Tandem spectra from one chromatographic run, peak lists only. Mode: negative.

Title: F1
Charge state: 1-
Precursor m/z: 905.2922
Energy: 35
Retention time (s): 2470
304.097/7
327.951/3
371.153/100
372.041/42
415.069/5
494.385/9
534.061/6
537.265/8
538.131/14
544.415/6
568.567/8
570.257/11
596.147/10
598.465/4
599.435/11
614.464/4
639.271/6
640.166/9
643.631/13
688.245/6
710.889/4
730.033/8
744.036/4
790.494/7
816.417/3
860.576/4
862.478/19
884.089/15
888.314/5

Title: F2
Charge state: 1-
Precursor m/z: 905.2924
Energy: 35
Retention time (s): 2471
371.117/100
537.260/2

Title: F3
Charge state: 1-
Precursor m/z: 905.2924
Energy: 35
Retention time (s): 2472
371.100/100
372.163/15
475.248/4
532.956/5
537.369/7
580.985/4
776.652/3
834.211/2
883.263/2
887.722/5
888.615/3

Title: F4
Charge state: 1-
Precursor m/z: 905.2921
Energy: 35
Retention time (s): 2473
371.203/100

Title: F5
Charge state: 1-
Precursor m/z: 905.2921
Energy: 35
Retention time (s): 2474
290.222/5
307.337/2
371.143/100
372.196/39
522.151/2
533.482/4
537.565/16
538.428/6
593.831/3
606.234/4
691.419/3
718.421/4
719.095/2
740.020/2
743.364/4
774.325/4
785.652/4
846.372/5
857.520/4
860.349/5
862.603/2
888.121/3

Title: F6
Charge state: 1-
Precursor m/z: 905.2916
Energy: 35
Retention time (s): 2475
371.111/100

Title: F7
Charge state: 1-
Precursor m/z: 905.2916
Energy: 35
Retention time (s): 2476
346.252/2
371.121/100
372.234/22
461.386/2
474.527/3
505.235/3
537.098/4
538.190/5
580.705/2
726.478/3
729.270/3
758.198/4
785.061/3
861.621/3
885.364/2
888.186/4

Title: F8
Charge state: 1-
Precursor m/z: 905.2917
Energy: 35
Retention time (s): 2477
371.201/100

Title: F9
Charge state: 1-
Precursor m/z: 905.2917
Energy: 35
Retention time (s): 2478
371.078/100
372.226/97
413.295/5
414.154/3
415.275/9
460.309/3
466.197/24
478.357/11
486.163/8
522.390/5
532.028/4
537.356/37
538.145/19
557.195/3
581.170/10
582.425/3
594.481/10
596.055/13
614.900/3
643.731/6
661.540/5
665.264/6
695.132/10
700.336/14
728.548/10
730.292/10
751.488/8
776.193/3
777.564/4
784.604/7
790.509/6
813.479/2
844.401/17
862.692/4
888.572/6

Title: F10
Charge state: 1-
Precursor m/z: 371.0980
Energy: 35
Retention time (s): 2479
120.988/2
194.137/2
209.106/23
231.073/5
249.055/100
353.172/3

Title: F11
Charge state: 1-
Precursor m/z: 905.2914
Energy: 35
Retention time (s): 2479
371.210/100
537.282/3

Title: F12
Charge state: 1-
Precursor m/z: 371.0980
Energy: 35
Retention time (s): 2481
209.125/18
231.033/4
249.049/100
353.205/3

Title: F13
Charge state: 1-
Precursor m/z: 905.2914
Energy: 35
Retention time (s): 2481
371.180/100
537.319/6
885.400/3

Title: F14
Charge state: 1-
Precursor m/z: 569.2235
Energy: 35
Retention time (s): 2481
179.047/4
209.016/18
305.062/3
359.349/2
365.216/3
371.197/62
375.306/2
393.295/34
404.358/3
405.233/5
421.149/2
429.309/5
437.331/4
453.490/5
463.437/3
525.463/2
527.513/3
533.201/5
549.151/10
551.326/100
554.413/11

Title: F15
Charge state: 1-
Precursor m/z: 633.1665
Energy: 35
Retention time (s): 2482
586.377/5
589.336/100

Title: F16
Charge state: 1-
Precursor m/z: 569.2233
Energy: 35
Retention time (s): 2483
175.095/3
209.169/7
273.143/3
282.806/5
325.341/2
328.201/3
333.389/5
371.232/50
375.367/10
393.219/41
403.157/2
405.227/4
407.488/5
422.169/2
423.244/3
463.324/4
471.271/5
489.055/8
496.533/4
509.339/5
517.655/3
523.147/6
525.277/3
526.392/2
539.479/3
549.190/3
551.303/100

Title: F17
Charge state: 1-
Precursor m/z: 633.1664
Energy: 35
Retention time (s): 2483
587.097/4
589.236/100

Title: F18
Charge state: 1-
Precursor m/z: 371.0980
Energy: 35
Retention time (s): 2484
209.067/10
231.119/6
249.069/100
353.220/2

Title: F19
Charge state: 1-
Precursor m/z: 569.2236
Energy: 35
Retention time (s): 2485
179.065/2
194.078/6
209.143/11
210.188/4
233.098/2
297.121/4
328.168/2
371.189/28
375.391/4
383.178/4
389.319/2
393.344/57
428.403/2
431.291/2
447.212/2
459.242/2
488.406/4
507.314/26
509.186/3
521.425/5
525.314/10
539.216/3
549.064/9
551.322/100
554.180/3

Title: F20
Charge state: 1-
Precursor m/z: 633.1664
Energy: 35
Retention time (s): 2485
587.292/2
589.216/100
615.369/2

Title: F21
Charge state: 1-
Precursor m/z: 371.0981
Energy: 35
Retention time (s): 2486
121.034/2
209.097/11
231.079/5
249.084/100
353.173/4

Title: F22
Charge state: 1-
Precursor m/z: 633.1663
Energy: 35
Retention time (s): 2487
587.260/3
589.293/100

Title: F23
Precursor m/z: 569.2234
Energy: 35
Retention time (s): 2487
209.109/8
283.204/9
323.985/4
327.994/3
371.164/42
376.973/2
379.121/5
387.406/5
393.306/51
405.296/8
407.316/7
415.382/3
427.014/3
440.479/3
446.036/5
448.365/3
467.387/4
493.255/2
494.129/2
495.271/3
507.469/5
509.301/11
523.098/5
525.338/20
539.497/4
549.211/3
551.323/100
554.273/8

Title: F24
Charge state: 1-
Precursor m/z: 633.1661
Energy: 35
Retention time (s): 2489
589.251/100

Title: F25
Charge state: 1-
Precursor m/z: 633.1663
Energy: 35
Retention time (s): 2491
445.278/3
589.275/100

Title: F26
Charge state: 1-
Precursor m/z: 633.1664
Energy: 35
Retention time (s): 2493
433.204/2
445.197/3
589.333/100
615.311/3

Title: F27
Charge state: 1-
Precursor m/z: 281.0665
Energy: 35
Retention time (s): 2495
193.003/100
237.097/2

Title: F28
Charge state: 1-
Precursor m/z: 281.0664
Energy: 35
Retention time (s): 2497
192.994/100

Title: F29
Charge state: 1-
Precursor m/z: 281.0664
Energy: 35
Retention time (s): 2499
192.994/100

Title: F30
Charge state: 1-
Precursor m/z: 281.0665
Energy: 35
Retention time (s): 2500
192.998/100

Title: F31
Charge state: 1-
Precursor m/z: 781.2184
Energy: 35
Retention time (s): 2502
737.272/100

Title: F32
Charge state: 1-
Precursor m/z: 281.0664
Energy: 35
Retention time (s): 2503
192.992/100

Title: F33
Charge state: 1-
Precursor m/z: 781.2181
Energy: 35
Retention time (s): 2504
737.281/100

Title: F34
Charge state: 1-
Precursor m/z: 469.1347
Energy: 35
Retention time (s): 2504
423.120/100

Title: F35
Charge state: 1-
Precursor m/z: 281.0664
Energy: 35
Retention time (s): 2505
193.020/100

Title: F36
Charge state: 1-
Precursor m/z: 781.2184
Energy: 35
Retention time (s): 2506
737.287/100

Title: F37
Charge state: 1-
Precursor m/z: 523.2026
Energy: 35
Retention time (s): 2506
155.095/7
199.079/42
241.136/7
270.971/7
301.165/25
361.135/100
479.227/2

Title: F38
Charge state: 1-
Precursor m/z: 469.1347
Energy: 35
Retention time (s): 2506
423.140/100

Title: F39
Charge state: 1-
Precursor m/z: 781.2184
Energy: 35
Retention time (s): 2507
737.301/100
738.330/58

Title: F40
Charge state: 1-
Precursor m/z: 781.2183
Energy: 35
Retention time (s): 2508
737.282/100

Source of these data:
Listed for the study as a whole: Petroselinum crispum, blank sample
Mass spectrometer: LTQ-FT (Thermo Fisher Scientific)
Sample: treatment: cultivation shelf grown; tissue: root; cultivar: Paramount; organism: Petroselinum crispum
Data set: LC-MS analysis of parsley
Accession: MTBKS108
